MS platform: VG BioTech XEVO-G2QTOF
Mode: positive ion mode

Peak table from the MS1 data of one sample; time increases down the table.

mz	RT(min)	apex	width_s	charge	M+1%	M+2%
236.147	11.36	3.6e2	2	-	-	-
171.149	11.37	6.8e2	2	-	-	-
240.156	11.37	4.2e2	0	-	-	-
365.170	11.37	3.7e2	1	-	-	-
354.417	11.37	3.6e2	1	-	-	-
423.308	11.37	3.5e2	1	-	-	-
245.112	11.37	7.9e2	1	-	-	-
254.154	11.37	4.2e2	1	-	-	-
525.222	11.38	4.2e2	2	1	41	-
240.162	11.38	3.7e2	1	-	-	-
367.190	11.38	4.4e2	1	-	-	-
124.084	11.38	4.2e2	2	-	-	-
353.202	11.38	3.8e2	1	-	-	-
354.408	11.38	5.9e2	2	-	-	-
245.114	11.38	7.8e2	1	1	16	-
289.141	11.38	5.5e2	8	-	-	-
236.139	11.38	3.6e2	1	-	-	-
647.256	11.39	5.7e2	0	-	-	-
207.161	11.39	4.5e2	2	-	-	-
655.297	11.39	3.6e2	1	-	-	-
655.268	11.40	8.1e2	1	-	-	-
153.140	11.40	6.6e2	3	-	-	-
622.280	11.40	6.3e2	1	-	-	-
1252.584	11.40	4.2e2	0	-	-	-
656.289	11.41	6.3e2	3	-	-	-
610.292	11.41	9.0e2	2	-	-	-
655.300	11.41	6.4e2	1	-	-	-
1251.485	11.41	5.5e2	2	-	-	-
623.288	11.41	4.8e2	3	-	-	-
622.289	11.41	4.4e2	2	-	-	-
339.346	11.41	3.7e2	4	-	-	-
289.142	11.41	5.0e2	1	1	15	-
671.281	11.41	3.5e2	1	-	-	-
647.264	11.41	9.8e2	1	-	-	-
621.269	11.41	4.0e2	1	-	-	-
274.136	11.41	3.8e2	1	-	-	-
242.286	11.41	4.5e2	1	-	-	-
648.242	11.41	3.5e2	3	-	-	-
1253.525	11.42	6.6e2	3	1	45	-
236.144	11.42	4.3e2	2	-	-	-
338.345	11.42	9.3e2	3	-	-	-
656.273	11.42	6.0e2	1	-	-	-
1252.538	11.42	8.3e2	2	-	-	-
289.139	11.45	6.2e2	2	-	-	-
354.403	11.45	5.3e2	2	-	-	-
335.199	11.45	3.7e2	2	-	-	-
128.109	11.45	3.6e2	0	-	-	-
335.203	11.45	3.8e2	2	-	-	-
153.139	11.46	6.8e2	14	-	-	-
171.149	11.46	6.0e2	6	-	-	-
422.306	11.46	3.6e2	2	-	-	-
124.087	11.47	5.1e2	1	-	-	-
236.142	11.47	3.6e2	1	-	-	-
254.154	11.47	5.6e2	1	-	-	-
349.180	11.47	5.4e2	2	-	-	-
242.283	11.47	3.6e2	1	-	-	-
311.312	11.47	1.0e3	2	1	23	-
646.258	11.47	4.2e2	1	-	-	-
525.227	11.48	4.0e2	1	-	-	-
335.200	11.48	3.7e2	1	-	-	-
224.165	11.48	9.8e2	4	-	-	-
289.143	11.48	6.4e2	2	-	-	-
245.115	11.49	1.0e3	5	-	-	-
392.277	11.49	5.0e2	1	-	-	-
142.122	11.49	5.8e2	6	-	-	-
279.157	11.49	5.3e2	1	-	-	-
224.160	11.50	4.0e2	1	-	-	-
279.162	11.50	6.6e2	1	-	-	-
245.119	11.50	1.0e3	1	-	-	-
337.318	11.50	4.1e2	1	-	-	-
897.557	11.50	4.2e2	1	-	-	-
130.159	11.50	7.2e2	3	-	-	-
941.643	11.50	4.2e2	3	-	-	-
436.345	11.51	4.9e2	3	-	-	-
146.980	11.51	8.8e2	29	-	-	-
224.167	11.51	7.5e2	2	-	-	-
319.299	11.51	6.0e2	1	-	-	-
898.572	11.51	4.9e2	2	-	-	-
871.560	11.51	3.5e2	1	-	-	-
167.033	11.51	8.6e2	3	-	-	-
289.141	11.51	6.7e2	3	-	-	-
608.303	11.51	6.3e2	1	-	-	-
409.267	11.52	4.0e2	1	-	-	-
279.158	11.52	9.2e2	1	-	-	-
645.247	11.53	4.1e2	1	1	25	-
136.021	11.53	3.5e2	1	-	-	-
766.511	11.53	6.0e2	0	-	-	-
985.641	11.53	4.1e2	1	-	-	-
899.588	11.53	4.8e2	2	1	33	-
490.296	11.53	4.4e2	1	-	-	-
354.411	11.53	5.9e2	4	-	-	-
942.619	11.54	6.5e2	1	-	-	-
811.548	11.54	3.7e2	1	-	-	-
766.522	11.54	9.6e2	1	1	38	-
289.140	11.54	6.7e2	3	-	-	-
788.612	11.54	5.4e2	1	-	-	-
855.557	11.54	4.6e2	1	-	-	-
721.470	11.54	9.0e2	1	-	-	-
224.165	11.54	6.6e2	2	-	-	-
349.175	11.54	4.2e2	4	-	-	-
347.182	11.54	3.6e2	1	-	-	-
338.340	11.54	3.8e2	1	-	-	-
744.588	11.55	5.0e2	1	-	-	-
767.506	11.55	4.9e2	1	-	-	-
811.524	11.55	4.1e2	1	-	-	-
431.236	11.55	3.6e2	1	1	30	-
941.616	11.55	9.8e2	3	-	-	-
633.426	11.55	5.1e2	1	-	-	-
766.536	11.55	6.6e2	1	-	-	-
279.158	11.55	5.3e2	1	-	-	-
855.590	11.55	3.7e2	2	1	74	-
855.568	11.56	8.9e2	2	-	-	-
744.575	11.56	7.0e2	1	-	-	-
167.035	11.56	3.8e2	1	-	-	-
409.274	11.56	6.0e2	0	-	-	-
392.287	11.56	5.4e2	1	-	-	-
490.295	11.56	4.2e2	1	-	-	-
224.168	11.56	5.7e2	1	-	-	-
723.499	11.56	4.9e2	3	-	-	-
832.641	11.56	4.7e2	4	-	-	-
635.433	11.56	3.6e2	1	-	-	-
104.106	11.56	6.2e2	2	-	-	-
788.605	11.57	4.7e2	2	-	-	-
367.191	11.57	5.1e2	1	-	-	-
657.534	11.57	3.8e2	3	1	29	-
656.518	11.57	6.1e2	1	-	-	-
335.198	11.57	4.8e2	6	-	-	-
512.312	11.57	3.5e2	1	-	-	-
700.562	11.57	7.7e2	1	1	53	-
468.282	11.57	4.9e2	1	-	-	-
607.302	11.58	6.2e2	1	-	-	-
785.490	11.58	4.4e2	1	-	-	-
766.537	11.58	6.3e2	1	-	-	-
612.490	11.58	5.2e2	1	-	-	-
855.551	11.58	5.1e2	1	-	-	-
568.473	11.58	4.1e2	1	-	-	-
490.290	11.58	3.7e2	1	-	-	-
171.147	11.58	5.5e2	1	-	-	-
613.503	11.58	3.7e2	1	-	-	-
810.561	11.58	7.9e2	1	1	48	-
546.400	11.58	4.3e2	0	-	-	-
589.393	11.58	9.7e2	1	-	-	-
656.535	11.58	8.6e2	2	-	-	-
236.141	11.58	4.0e2	1	-	-	-
254.154	11.58	3.8e2	2	-	-	-
855.566	11.59	5.8e2	2	-	-	-
142.123	11.59	4.4e2	3	-	-	-
941.615	11.59	9.4e2	1	-	-	-
590.406	11.59	5.5e2	1	1	47	-
811.530	11.59	4.5e2	1	-	-	-
744.581	11.59	7.4e2	1	1	29	-
524.448	11.59	5.5e2	1	-	-	-
941.646	11.59	5.3e2	1	-	-	-
349.178	11.59	4.4e2	1	-	-	-
335.202	11.59	3.6e2	1	-	-	-
722.471	11.59	6.1e2	2	-	-	-
767.521	11.59	5.2e2	1	-	-	-
338.343	11.59	4.3e2	2	-	-	-
590.426	11.59	4.1e2	1	-	-	-
700.541	11.59	3.7e2	1	-	-	-
942.604	11.59	3.6e2	3	-	-	-
787.444	11.59	3.5e2	1	-	-	-
612.507	11.59	1.0e3	3	-	-	-
656.525	11.59	8.1e2	2	-	-	-
899.610	11.59	5.2e2	1	1	31	-
607.289	11.59	4.5e2	1	-	-	-
391.276	11.59	3.9e2	0	-	-	-
788.617	11.59	3.7e2	2	-	-	-
787.464	11.60	8.4e2	2	-	-	-
525.229	11.60	3.6e2	1	-	-	-
351.189	11.60	3.5e2	2	-	-	-
224.166	11.60	7.4e2	2	1	17	-
679.469	11.60	5.5e2	1	1	26	-
502.365	11.60	5.1e2	1	-	-	-
941.603	11.60	4.2e2	1	-	-	-
289.136	11.60	4.1e2	1	-	-	-
568.479	11.60	6.3e2	1	-	-	-
898.620	11.60	6.2e2	1	-	-	-
354.406	11.60	4.5e2	1	-	-	-
759.392	11.60	3.7e2	1	1	53	-
335.196	11.60	3.6e2	2	-	-	-
457.318	11.60	5.6e2	1	-	-	-
810.515	11.60	5.5e2	1	-	-	-
786.499	11.60	4.4e2	1	-	-	-
855.579	11.61	5.5e2	1	-	-	-
811.526	11.61	4.8e2	1	-	-	-
612.520	11.61	4.2e2	1	-	-	-
719.381	11.61	3.8e2	1	-	-	-
721.463	11.61	9.3e2	1	1	56	-
854.552	11.61	7.9e2	3	-	-	-
767.497	11.61	4.1e2	1	-	-	-
365.172	11.61	4.0e2	2	-	-	-
766.536	11.62	6.3e2	1	-	-	-
502.357	11.62	6.2e2	2	-	-	-
700.567	11.62	6.0e2	3	1	60	-
524.457	11.62	5.7e2	1	1	30	-
941.640	11.62	4.1e2	1	-	-	-
764.542	11.62	3.7e2	2	-	-	-
552.485	11.62	3.5e2	2	-	-	-
941.620	11.62	7.5e2	3	-	-	-
568.469	11.62	5.9e2	1	-	-	-
678.443	11.62	5.8e2	2	-	-	-
679.459	11.62	5.2e2	1	-	-	-
171.149	11.62	4.9e2	4	-	-	-
634.448	11.62	6.8e2	2	-	-	-
811.542	11.62	4.4e2	3	-	-	-
656.541	11.62	5.5e2	3	-	-	-
413.316	11.62	4.5e2	1	-	-	-
585.454	11.62	3.6e2	1	-	-	-
723.487	11.62	5.6e2	1	-	-	-
508.461	11.62	3.7e2	2	-	-	-
349.183	11.62	3.7e2	1	-	-	-
635.438	11.62	3.6e2	1	-	-	-
759.405	11.63	4.0e2	3	-	-	-
354.405	11.63	5.4e2	1	-	-	-
899.572	11.63	4.1e2	1	-	-	-
941.597	11.63	5.7e2	1	-	-	-
767.513	11.63	4.9e2	1	-	-	-
855.573	11.63	4.1e2	1	1	37	-
899.600	11.63	3.6e2	1	-	-	-
413.300	11.63	8.1e2	2	-	-	-
568.480	11.63	7.1e2	2	-	-	-
171.150	11.64	5.3e2	1	-	-	-
524.450	11.64	5.2e2	1	-	-	-
153.141	11.64	4.7e2	1	-	-	-
810.518	11.64	3.8e2	3	-	-	-
612.524	11.64	3.7e2	1	1	53	-
898.586	11.64	6.1e2	1	-	-	-
254.153	11.64	3.5e2	3	-	-	-
130.159	11.64	6.6e2	7	-	-	-
612.502	11.64	6.2e2	2	-	-	-
429.240	11.64	3.8e2	1	-	-	-
568.468	11.64	3.7e2	1	-	-	-
678.473	11.64	9.4e2	3	-	-	-
722.496	11.64	8.0e2	2	-	-	-
590.410	11.64	5.7e2	1	-	-	-
766.533	11.65	6.4e2	1	-	-	-
721.460	11.65	5.2e2	1	-	-	-
335.194	11.65	4.9e2	1	-	-	-
855.574	11.65	4.1e2	1	-	-	-
289.144	11.65	7.2e2	1	-	-	-
723.500	11.65	4.2e2	1	-	-	-
612.515	11.65	3.5e2	1	-	-	-
656.525	11.65	3.7e2	1	1	28	-
854.567	11.66	8.5e2	2	-	-	-
607.295	11.66	4.1e2	0	-	-	-
347.185	11.66	3.5e2	4	-	-	-
335.201	11.66	5.3e2	1	-	-	-
679.460	11.66	4.6e2	2	-	-	-
182.188	11.66	4.3e2	1	-	-	-
171.145	11.66	3.8e2	1	-	-	-
700.557	11.66	3.7e2	1	-	-	-
413.305	11.66	7.9e2	2	1	28	-
897.578	11.67	8.1e2	1	-	-	-
633.448	11.67	8.1e2	1	-	-	-
207.159	11.67	3.6e2	2	-	-	-
349.186	11.67	3.5e2	2	-	-	-
457.267	11.67	3.5e2	1	-	-	-
413.311	11.67	4.7e2	2	-	-	-
721.503	11.68	7.1e2	2	-	-	-
351.193	11.68	5.8e2	1	-	-	-
365.179	11.68	3.8e2	2	-	-	-
678.470	11.68	4.9e2	1	-	-	-
351.198	11.68	3.9e2	1	-	-	-
853.586	11.69	8.2e2	1	-	-	-
855.556	11.69	4.4e2	1	-	-	-
457.273	11.69	6.9e2	3	-	-	-
289.138	11.69	6.9e2	1	-	-	-
545.383	11.70	6.3e2	2	-	-	-
171.149	11.70	6.5e2	5	-	-	-
897.610	11.70	6.3e2	1	-	-	-
349.178	11.70	6.3e2	1	-	-	-
810.539	11.70	4.8e2	1	-	-	-
766.508	11.70	3.6e2	1	-	-	-
525.235	11.70	6.2e2	1	-	-	-
142.123	11.71	5.8e2	2	-	-	-
501.358	11.71	5.0e2	2	1	32	-
182.192	11.71	3.8e2	0	-	-	-
941.620	11.71	3.5e2	1	-	-	-
721.476	11.71	4.8e2	1	-	-	-
365.171	11.71	3.7e2	2	-	-	-
429.250	11.71	3.8e2	1	-	-	-
765.509	11.71	8.9e2	1	-	-	-
897.589	11.72	7.4e2	2	-	-	-
457.261	11.72	6.8e2	2	-	-	-
589.400	11.72	3.9e2	1	1	42	-
236.146	11.72	3.7e2	1	-	-	-
809.513	11.72	4.2e2	2	-	-	-
853.589	11.72	5.2e2	1	-	-	-
153.138	11.73	7.2e2	3	-	-	-
765.495	11.73	5.2e2	1	-	-	-
349.178	11.73	5.0e2	1	-	-	-
381.168	11.73	3.7e2	1	-	-	-
351.194	11.73	5.0e2	2	-	-	-
765.520	11.73	4.7e2	1	1	75	30
677.453	11.73	6.6e2	1	1	32	-
897.608	11.73	4.4e2	1	-	-	-
142.120	11.73	6.3e2	1	-	-	-
353.208	11.74	3.6e2	1	-	-	-
525.223	11.74	4.7e2	2	-	-	-
721.487	11.74	6.7e2	3	-	-	-
351.196	11.74	6.7e2	1	-	-	-
335.199	11.74	5.9e2	1	1	27	-
809.529	11.74	4.6e2	1	-	-	-
765.506	11.75	5.2e2	1	-	-	-
367.188	11.75	7.0e2	3	-	-	-
637.407	11.75	5.1e2	1	-	-	-
501.351	11.75	4.4e2	1	1	40	-
153.140	11.75	6.9e2	2	-	-	-
419.316	11.75	6.5e2	5	1	42	-
236.147	11.75	4.0e2	1	-	-	-
171.150	11.76	5.2e2	2	-	-	-
501.359	11.76	3.9e2	1	-	-	-
335.195	11.76	5.6e2	1	-	-	-
289.136	11.76	5.0e2	1	-	-	-
351.192	11.77	5.9e2	3	-	-	-
349.176	11.77	6.1e2	3	-	-	-
365.168	11.78	5.7e2	3	-	-	-
242.282	11.78	3.7e2	1	-	-	-
182.190	11.78	3.6e2	2	-	-	-
289.142	11.78	7.4e2	5	-	-	-
419.317	11.78	7.7e2	1	-	-	-
130.156	11.78	4.9e2	1	-	-	-
104.107	11.79	6.0e2	1	-	-	-
367.182	11.79	3.9e2	2	-	-	-
525.226	11.79	3.7e2	1	-	-	-
335.199	11.79	5.0e2	2	-	-	-
171.151	11.79	5.6e2	1	-	-	-
153.138	11.79	6.5e2	4	-	-	-
353.207	11.79	4.2e2	1	-	-	-
363.156	11.80	4.0e2	1	-	-	-
367.190	11.80	5.2e2	2	-	-	-
637.409	11.80	7.9e2	4	-	-	-
365.175	11.81	5.0e2	1	-	-	-
525.220	11.81	4.0e2	1	1	38	-
347.180	11.81	3.7e2	1	-	-	-
224.164	11.81	8.4e2	7	-	-	-
335.196	11.82	5.5e2	5	-	-	-
351.191	11.82	4.9e2	1	-	-	-
457.266	11.83	4.6e2	1	-	-	-
525.229	11.83	3.7e2	3	-	-	-
289.141	11.83	1.0e3	1	-	-	-
224.162	11.84	5.2e2	1	-	-	-
814.503	11.84	5.0e2	1	-	-	-
367.186	11.84	4.8e2	1	-	-	-
153.141	11.84	4.2e2	1	-	-	-
349.180	11.84	7.8e2	2	-	-	-
457.272	11.84	3.9e2	2	-	-	-
254.156	11.84	4.0e2	1	-	-	-
242.284	11.84	3.7e2	2	-	-	-
637.410	11.85	6.4e2	2	-	-	-
153.138	11.85	6.1e2	3	-	-	-
813.460	11.85	3.8e2	1	-	-	-
814.490	11.85	7.2e2	1	-	-	-
231.100	11.86	3.9e2	5	-	-	-
814.481	11.86	7.4e2	1	-	-	-
347.180	11.86	3.7e2	1	-	-	-
367.184	11.86	3.9e2	2	-	-	-
787.443	11.86	3.9e2	3	-	-	-
354.406	11.87	5.6e2	1	-	-	-
224.163	11.87	5.7e2	1	-	-	-
365.176	11.87	3.5e2	2	-	-	-
171.148	11.87	5.5e2	2	-	-	-
289.140	11.88	7.3e2	1	-	-	-
130.159	11.88	5.8e2	6	-	-	-
354.412	11.88	4.4e2	1	-	-	-
224.165	11.88	7.3e2	3	-	-	-
367.189	11.88	4.7e2	1	-	-	-
354.409	11.89	6.8e2	1	1	36	-
363.160	11.89	3.7e2	1	-	-	-
335.204	11.89	3.6e2	1	-	-	-
124.086	11.90	7.1e2	1	-	-	-
104.106	11.90	5.1e2	5	-	-	-
226.179	11.90	4.3e2	1	-	-	-
254.157	11.90	3.5e2	1	-	-	-
675.672	11.90	5.1e2	1	-	-	-
171.150	11.91	3.9e2	1	-	-	-
367.181	11.91	3.8e2	1	-	-	-
354.411	11.91	4.8e2	2	-	-	-
104.108	11.91	3.7e2	2	-	-	-
266.151	11.91	7.5e2	2	-	-	-
351.194	11.91	3.7e2	4	-	-	-
226.178	11.91	3.5e2	1	-	-	-
813.480	11.91	8.9e2	1	-	-	-
335.198	11.92	5.7e2	5	-	-	-
130.160	11.92	6.6e2	1	-	-	-
153.138	11.92	6.4e2	6	-	-	-
322.318	11.92	4.2e2	3	-	-	-
289.141	11.92	8.0e2	2	-	-	-
171.148	11.92	4.2e2	3	-	-	-
365.175	11.92	3.8e2	1	-	-	-
266.148	11.93	5.8e2	1	-	-	-
813.465	11.93	4.3e2	1	-	-	-
813.506	11.93	5.0e2	2	-	-	-
236.144	11.93	4.1e2	1	-	-	-
881.602	11.94	5.8e2	1	-	-	-
142.123	11.94	5.3e2	7	-	-	-
970.654	11.94	3.6e2	3	-	-	-
881.627	11.96	4.7e2	2	-	-	-
838.557	11.97	3.9e2	2	-	-	-
